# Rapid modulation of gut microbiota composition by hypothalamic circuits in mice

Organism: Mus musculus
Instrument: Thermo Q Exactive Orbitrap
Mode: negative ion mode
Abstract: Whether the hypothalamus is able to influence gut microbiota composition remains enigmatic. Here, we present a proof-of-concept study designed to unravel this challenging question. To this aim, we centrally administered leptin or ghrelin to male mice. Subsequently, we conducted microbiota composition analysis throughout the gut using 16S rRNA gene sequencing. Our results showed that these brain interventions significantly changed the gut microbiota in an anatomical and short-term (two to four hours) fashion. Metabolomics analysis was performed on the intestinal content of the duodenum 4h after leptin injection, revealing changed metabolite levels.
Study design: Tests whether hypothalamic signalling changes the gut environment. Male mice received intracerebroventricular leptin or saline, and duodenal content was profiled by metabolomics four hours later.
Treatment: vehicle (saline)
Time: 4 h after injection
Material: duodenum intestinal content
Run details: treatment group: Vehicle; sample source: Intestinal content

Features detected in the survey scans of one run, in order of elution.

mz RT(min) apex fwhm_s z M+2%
316.8746 22.83 3.8e4 39 - -
197.0674 22.83 3.6e4 55 - -
140.0366 22.83 3.2e4 29 - -
91.0274 22.89 4.3e5 35 - -
195.9066 22.89 3.7e4 32 - -
237.9502 22.94 4.1e4 45 - -
160.9634 22.94 2.8e4 26 - -
143.0724 23.05 3.4e4 23 - -
315.8336 23.05 3.4e4 29 - -
90.9760 23.10 4.6e4 26 - -
68.9953 23.16 3.0e5 13 - -
209.9495 23.16 7.1e4 100 - -
96.9611 23.16 7.0e4 48 - -
135.9221 23.16 4.1e4 23 - -
216.8850 23.16 3.8e4 19 - -
228.0646 23.16 3.8e4 71 - -
114.0208 23.16 3.7e4 39 - -
265.9504 23.21 7.4e4 90 - -
147.0310 23.21 4.1e4 35 - -
90.9770 23.21 4.0e4 74 - -
172.9421 23.21 3.9e4 42 - -
137.0368 23.21 3.8e4 29 - -
91.0276 23.26 4.1e5 22 - -
180.9739 23.26 2.2e5 420 - -
166.8341 23.26 1.2e5 113 - -
92.0107 23.26 8.6e4 132 - -
94.0121 23.26 7.5e4 138 - -
204.9250 23.26 6.3e4 135 - -
182.9986 23.37 8.0e4 32 - -
91.0191 23.37 6.5e4 19 - -
146.9732 23.37 6.4e4 84 - -
145.9509 23.37 5.9e4 110 - -
163.0411 23.37 4.5e4 26 - -
116.9085 23.37 4.2e4 23 - -
155.0473 23.37 4.1e4 58 - -
316.9481 23.37 3.6e4 87 - -
231.9437 23.42 1.6e5 116 - -
90.9911 23.42 8.8e4 26 - -
316.9213 23.42 7.2e4 84 - -
210.9321 23.42 4.1e4 48 - -
154.9973 23.42 3.5e4 29 - -
241.9162 23.42 3.0e4 39 - -
179.0573 23.48 3.7e4 48 - -
130.0885 23.53 8.3e4 42 - -
159.9874 23.53 4.8e4 164 - -
217.8779 23.53 2.8e4 32 - -
211.9142 23.59 1.2e5 305 - -
454.2887 23.59 5.4e4 26 - -
243.0097 23.59 2.4e4 32 - -
90.9344 23.64 8.0e4 77 - -
216.8815 23.69 1.5e5 19 - -
199.8912 23.69 5.2e4 32 - -
226.0653 23.69 5.1e4 68 - -
340.8602 23.69 4.4e4 26 - -
144.0676 23.69 3.6e4 32 - -
236.9539 23.69 3.5e4 132 - -
90.9812 23.75 4.3e5 48 - -
68.9958 23.75 3.7e5 61 - -
226.9096 23.75 3.1e5 48 - -
194.9249 23.75 2.7e5 55 - -
146.9245 23.75 2.1e5 52 - -
247.8924 23.75 1.3e5 39 - -
423.2752 23.75 5.8e4 173 - -
345.8939 23.75 4.8e4 26 - -
182.9202 23.75 4.2e4 23 - -
279.9019 23.75 3.0e4 19 - -
192.9295 23.80 6.5e5 55 - -
228.9049 23.80 1.2e5 48 - -
91.0177 23.80 1.1e5 23 - -
148.9401 23.80 6.4e4 42 - -
244.8964 23.80 5.1e4 32 - -
196.9218 23.80 5.0e4 109 - -
163.9147 23.80 4.7e4 109 - -
181.0376 23.80 3.8e4 83 - -
209.9197 23.85 1.9e5 52 - -
148.9198 23.85 1.0e5 61 - -
262.9114 23.85 6.5e4 80 - -
91.0304 23.85 5.3e4 35 - -
249.8916 23.85 4.0e4 42 - -
244.9858 23.85 2.6e4 29 - -
91.0279 23.91 4.5e5 48 - -
260.9159 23.91 1.5e5 61 - -
328.9038 23.91 7.0e4 55 - -
102.9346 23.91 6.9e4 35 - -
277.9063 23.91 6.6e4 58 - -
270.9349 23.91 4.8e4 77 - -
129.0318 23.91 3.7e4 68 - -
245.9027 23.91 3.7e4 26 - -
172.9423 23.91 3.1e4 26 - -
90.9829 23.96 1.9e5 16 - -
136.8958 23.96 6.9e4 52 - -
190.9503 23.96 6.2e4 80 - -
182.9009 23.96 4.8e4 77 - -
246.8950 23.96 4.4e4 48 - -
330.8992 23.96 3.3e4 19 - -
136.0527 23.96 2.8e4 19 - -
197.9073 23.96 2.7e4 32 - -
187.0984 24.01 4.5e4 13 - -
201.1251 24.07 7.6e4 13 - -
180.0675 24.07 4.7e4 151 - -
153.9010 24.07 4.6e4 29 - -
243.0623 24.07 3.3e4 39 - -
140.0367 24.07 3.3e4 22 - -
153.0317 24.07 2.8e4 26 - -
194.0829 24.12 6.5e4 96 - -
158.9922 24.12 2.8e4 68 - -
61.9901 24.17 2.6e4 16 - -
142.9973 24.23 3.5e4 64 - -
245.9032 24.28 4.0e4 42 - -
84.9436 24.34 6.6e4 228 - -
126.0210 24.34 5.8e4 116 - -
88.0045 24.34 5.2e4 71 - -
90.9818 24.39 3.9e5 19 - -
316.8746 24.39 4.7e4 16 - -
126.9061 24.39 3.4e4 45 - -
98.0256 24.44 5.0e4 22 - -
229.0006 24.44 4.2e4 19 - -
228.9991 24.50 1.9e5 22 - -
123.0627 24.50 3.5e4 32 - -
164.9580 24.50 3.5e4 35 - -
146.9731 24.55 8.3e4 115 - -
113.0564 24.55 5.3e4 38 - -
152.9970 24.55 4.0e4 48 - -
165.8376 24.55 2.9e4 19 - -
244.8965 24.55 2.8e4 19 - -
91.0270 24.60 4.2e5 58 - -
131.0726 24.60 8.8e4 148 - -
213.9114 24.60 6.5e4 112 - -
148.0447 24.60 4.4e4 48 - -
237.9502 24.60 4.3e4 61 - -
91.9908 24.71 6.7e4 22 - -
187.8724 24.71 5.3e4 67 - -
255.9219 24.71 3.9e4 19 - -
171.9873 24.71 2.9e4 45 - -
224.9090 24.76 1.6e5 311 - -
102.0205 24.76 8.6e4 32 - -
343.8938 24.76 6.3e4 125 - -
172.9421 24.76 4.3e4 26 - -
114.0208 24.76 3.8e4 35 - -
127.9405 24.76 3.7e4 51 - -
272.9115 24.76 3.6e4 26 - -
124.0416 24.76 3.4e4 29 - -
68.9958 24.82 4.1e5 64 - -
144.0465 24.82 3.5e4 29 - -
183.0049 24.82 3.2e4 26 - -
171.0785 24.82 2.4e4 32 - -
182.9977 24.87 1.1e5 90 - -
229.0053 24.87 8.9e4 22 - -
188.9501 24.87 6.8e4 29 - -
130.9935 24.87 4.9e4 93 - -
327.2331 24.87 4.5e4 58 - -
134.0010 24.87 3.4e4 29 - -
146.9612 24.92 5.7e4 35 - -
82.9466 24.92 5.3e4 77 - -
299.9310 24.92 4.0e4 29 - -
139.8738 24.92 3.7e4 16 - -
144.0677 24.92 3.7e4 32 - -
145.8632 24.92 3.2e4 26 - -
126.9062 24.98 3.9e4 42 - -
159.9873 24.98 3.6e4 74 - -
132.0314 25.03 5.4e4 67 - -
129.0318 25.03 4.4e4 26 - -
154.9972 25.03 3.9e4 42 - -
242.8990 25.03 3.8e4 26 - -
403.3066 25.14 6.7e4 312 - -
187.8548 25.14 6.2e4 26 - -
164.9580 25.14 3.5e4 22 - -
163.9299 25.19 5.2e4 112 - -
155.0474 25.19 4.5e4 32 - -
140.0365 25.19 4.0e4 48 - -
174.8297 25.19 3.9e4 96 - -
282.9404 25.19 3.5e4 26 - -
187.0984 25.19 3.4e4 38 - -
195.8559 25.24 1.2e5 102 - -
299.9309 25.24 3.8e4 22 - -
190.8555 25.24 2.8e4 32 - -
225.9269 25.30 7.8e4 122 - -
98.0257 25.30 5.4e4 45 - -
346.0560 25.30 4.8e4 51 - -
68.9946 25.30 4.5e4 74 - -
92.0107 25.35 9.4e4 16 - -
219.0149 25.35 4.8e4 42 - -
374.8799 25.35 3.9e4 35 - -
182.9972 25.40 1.2e5 54 - -
265.8771 25.40 6.6e4 80 - -
172.9422 25.40 6.6e4 74 - -
114.9911 25.40 5.6e4 318 - -
148.0448 25.40 4.6e4 90 - -
104.0363 25.46 6.4e4 29 - -
239.9037 25.51 1.2e5 186 - -
182.9803 25.51 1.1e5 128 - -
187.8529 25.51 7.5e4 58 - -
196.9213 25.51 2.9e4 48 - -
91.0276 25.56 4.1e5 45 - -
188.8955 25.56 1.5e5 237 - -
172.8311 25.56 1.1e5 99 - -
197.8085 25.56 6.1e4 29 - -
91.0217 25.56 6.0e4 29 - -
219.8458 25.56 4.2e4 16 - -
265.8505 25.56 4.1e4 51 - -
209.9495 25.61 1.1e5 99 - -
248.8870 25.61 7.2e4 35 - -
199.8502 25.61 6.0e4 29 - -
165.8375 25.61 3.3e4 26 - -
154.9294 25.61 2.7e4 29 - -
90.9818 25.67 3.6e5 16 - -
157.0128 25.67 2.6e5 227 - -
150.9989 25.67 8.3e4 118 - -
292.8960 25.67 5.9e4 118 - -
171.9873 25.67 4.8e4 19 - -
84.9437 25.67 3.7e4 19 - -
136.8958 25.67 3.3e4 19 - -
136.0527 25.67 3.1e4 35 - -
162.8950 25.67 2.3e4 19 - -
132.8691 25.72 6.2e5 751 - -
170.8342 25.72 1.9e5 135 - -
235.9264 25.72 7.1e4 109 - -
117.0571 25.72 7.0e4 212 - -
195.9065 25.72 6.4e4 199 - -
188.9338 25.72 6.0e4 186 - -
88.0045 25.72 5.0e4 103 - -
184.9031 25.72 3.4e4 16 - -
68.9958 25.77 5.3e5 54 - -
240.9023 25.77 1.2e5 218 - -
117.9299 25.77 4.5e4 32 - -
187.8726 25.83 8.0e4 70 - -
187.0984 25.83 5.6e4 48 - -
201.1251 25.83 5.6e4 29 - -
182.9972 25.88 1.5e5 119 - -
197.8528 25.88 1.1e5 119 - -
304.2366 25.88 3.7e4 22 - -
272.9116 25.88 3.4e4 38 - -
182.9223 25.88 3.3e4 29 - -
90.9808 25.94 4.0e5 26 - -
170.8850 25.94 8.9e4 160 - -
224.9997 25.94 6.6e4 118 - -
244.8964 25.94 4.4e4 26 - -
257.9188 25.94 3.5e4 54 - -
219.0149 25.94 3.1e4 38 - -
210.8677 25.99 6.6e4 253 - -
168.8372 26.04 1.5e5 106 - -
159.9730 26.04 1.1e5 208 - -
178.9213 26.04 7.1e4 51 - -
155.8753 26.04 4.6e4 176 - -
242.8995 26.04 3.7e4 71 - -
295.2276 26.04 3.3e4 35 - -
144.9786 26.04 3.2e4 32 - -
68.9958 26.10 5.2e5 32 - -
91.0275 26.10 4.0e5 39 - -
238.9319 26.10 5.2e4 51 - -
142.9829 26.15 8.4e4 125 - -
91.0206 26.15 7.2e4 19 - -
101.0255 26.15 5.5e4 22 - -
228.0644 26.15 4.0e4 26 - -
120.9006 26.15 3.1e4 39 - -
66.0097 26.20 1.2e5 106 - -
452.3015 26.20 9.7e4 189 - -
193.0361 26.20 5.0e4 26 - -
122.8955 26.26 3.1e5 253 - -
187.8714 26.26 9.0e4 55 - -
244.9853 26.26 3.4e4 35 - -
454.2897 26.26 3.2e4 19 - -
91.0970 26.31 4.1e4 29 - -
196.9477 26.31 4.0e4 39 - -
214.8915 26.36 7.2e4 227 - -
153.9010 26.36 4.1e4 115 - -
157.9717 26.36 3.6e4 71 - -
123.0627 26.36 3.4e4 42 - -
182.9818 26.42 2.2e5 80 - -
236.9534 26.42 7.0e4 183 - -
299.9187 26.42 3.6e4 51 - -
168.8880 26.47 2.6e5 266 - -
240.9108 26.47 1.4e5 221 - -
182.9807 26.47 1.4e5 58 - -
299.9310 26.47 5.2e4 55 - -
130.0884 26.47 3.9e4 61 - -
346.0559 26.47 3.8e4 77 - -
282.9405 26.47 3.5e4 74 - -
316.8747 26.47 3.3e4 13 - -
264.9344 26.47 2.9e4 16 - -
91.0278 26.52 3.4e5 29 - -
124.8923 26.52 1.0e5 183 - -
187.1094 26.52 3.9e4 32 - -
199.8874 26.58 8.1e4 173 - -
255.9218 26.58 5.6e4 154 - -
188.8587 26.58 3.6e4 103 - -
190.8555 26.58 3.6e4 48 - -
304.2360 26.58 3.0e4 55 - -
266.9241 26.58 3.0e4 29 - -
212.8852 26.63 4.3e5 250 - -
90.9818 26.63 3.2e5 22 - -
187.8709 26.63 9.0e4 29 - -
217.8779 26.63 6.5e4 71 - -
183.0050 26.63 6.4e4 93 - -
327.2330 26.63 4.5e4 167 - -
136.0356 26.63 4.0e4 55 - -
183.8989 26.63 3.7e4 83 - -
666.1625 26.63 3.4e4 16 - -
311.1680 26.63 2.9e4 29 - -
335.8909 26.63 2.9e4 22 - -
486.8752 26.63 2.6e4 29 - -
235.9538 26.68 5.6e5 202 - -
140.9873 26.68 4.6e5 202 - -
91.0270 26.68 3.5e5 42 - -
313.9308 26.68 6.9e4 109 - -
148.0449 26.68 5.3e4 93 - -
159.9873 26.68 4.3e4 51 - -
195.8116 26.68 3.5e4 22 - -
174.8297 26.68 2.8e4 19 - -
182.9817 26.74 2.0e5 99 - -
213.9172 26.74 8.2e4 26 - -
92.0106 26.74 7.6e4 26 - -
313.0983 26.74 5.6e4 135 - -
286.9117 26.74 5.0e4 144 - -
142.9973 26.74 4.9e4 106 - -
94.0053 26.74 4.7e4 29 - -
262.8535 26.74 4.3e4 32 - -
144.0465 26.74 4.3e4 35 - -
184.9029 26.74 3.3e4 35 - -
180.0673 26.74 3.0e4 64 - -
272.8822 26.74 2.5e4 22 - -
90.9809 26.79 3.6e5 19 - -
146.9731 26.79 8.3e4 83 - -
153.9010 26.79 4.8e4 16 - -
186.8983 26.85 4.4e5 240 - -
188.9337 26.85 5.4e4 147 - -
451.2697 26.85 4.8e4 32 - -
152.8848 26.85 3.4e4 26 - -
160.8801 26.90 3.2e4 51 - -
459.8569 26.90 3.1e4 29 - -
135.0519 26.90 2.8e4 22 - -
303.0833 26.95 1.2e5 87 - -
299.9188 26.95 4.7e4 99 - -
193.0363 26.95 3.9e4 45 - -
160.9164 26.95 3.2e4 48 - -
163.9146 26.95 3.1e4 54 - -
138.8613 26.95 2.9e4 74 - -
179.0572 27.01 3.2e4 35 - -
132.0679 27.01 2.6e4 19 - -
201.9066 27.06 2.8e4 35 - -
213.8840 27.11 1.8e5 240 - -
315.8332 27.11 1.7e5 125 - -
146.9840 27.11 9.1e4 170 - -
92.0107 27.11 7.9e4 38 - -
417.8727 27.11 6.8e4 189 - -
91.0211 27.11 4.8e4 42 - -
154.9294 27.11 4.1e4 35 - -
132.9930 27.16 4.8e5 170 - -
190.8594 27.16 2.4e5 282 - -
187.8701 27.16 1.0e5 96 - -
94.0121 27.16 4.9e4 115 - -
117.9299 27.16 4.7e4 35 - -
238.9318 27.16 4.5e4 32 - -
325.1840 27.16 4.3e4 51 - -
155.0473 27.16 3.8e4 16 - -
272.9118 27.16 3.6e4 48 - -
90.9806 27.22 3.1e5 38 - -
183.0005 27.22 9.3e4 58 - -
187.8690 27.22 6.2e4 19 - -
189.8706 27.22 5.4e4 163 - -
94.0054 27.22 4.4e4 22 - -
171.0786 27.22 3.8e4 32 - -
91.0277 27.27 3.4e5 38 - -
228.9824 27.27 1.2e5 32 - -
187.9350 27.27 7.9e4 141 - -
181.9481 27.27 6.8e4 48 - -
322.8388 27.27 6.1e4 125 - -
316.9100 27.27 5.0e4 147 - -
172.0274 27.27 4.9e4 67 - -
98.0255 27.27 3.5e4 22 - -
226.0653 27.27 3.2e4 42 - -
265.9115 27.27 2.8e4 16 - -
86.0001 27.33 5.3e5 100 - -
208.9350 27.33 2.9e5 205 - -
157.9772 27.33 2.5e5 157 - -
172.9587 27.33 1.5e5 144 - -
162.0571 27.33 8.6e4 138 - -
145.9509 27.33 8.1e4 240 - -
214.9540 27.33 6.2e4 211 - -
209.9347 27.33 5.4e4 150 - -
191.8631 27.33 5.1e4 173 - -
312.9286 27.33 4.3e4 42 - -
201.1251 27.33 4.2e4 119 - -
140.0114 27.33 3.8e4 45 - -
168.9821 27.33 3.7e4 42 - -
282.8409 27.33 3.2e4 67 - -
161.8768 27.38 6.1e5 288 - -
347.8609 27.38 7.0e4 112 - -
237.9504 27.38 6.0e4 115 - -
144.0677 27.38 3.8e4 16 - -
247.9885 27.38 3.5e4 103 - -
326.9033 27.38 3.4e4 16 - -
136.0528 27.38 2.7e4 22 - -
191.9947 27.43 3.4e4 13 - -
68.9954 27.49 6.0e5 22 - -
135.9220 27.49 1.6e5 80 - -
238.8585 27.49 4.7e4 22 - -
338.8132 27.49 3.4e4 45 - -
104.9550 27.54 1.4e5 347 - -
157.9717 27.54 4.2e4 58 - -
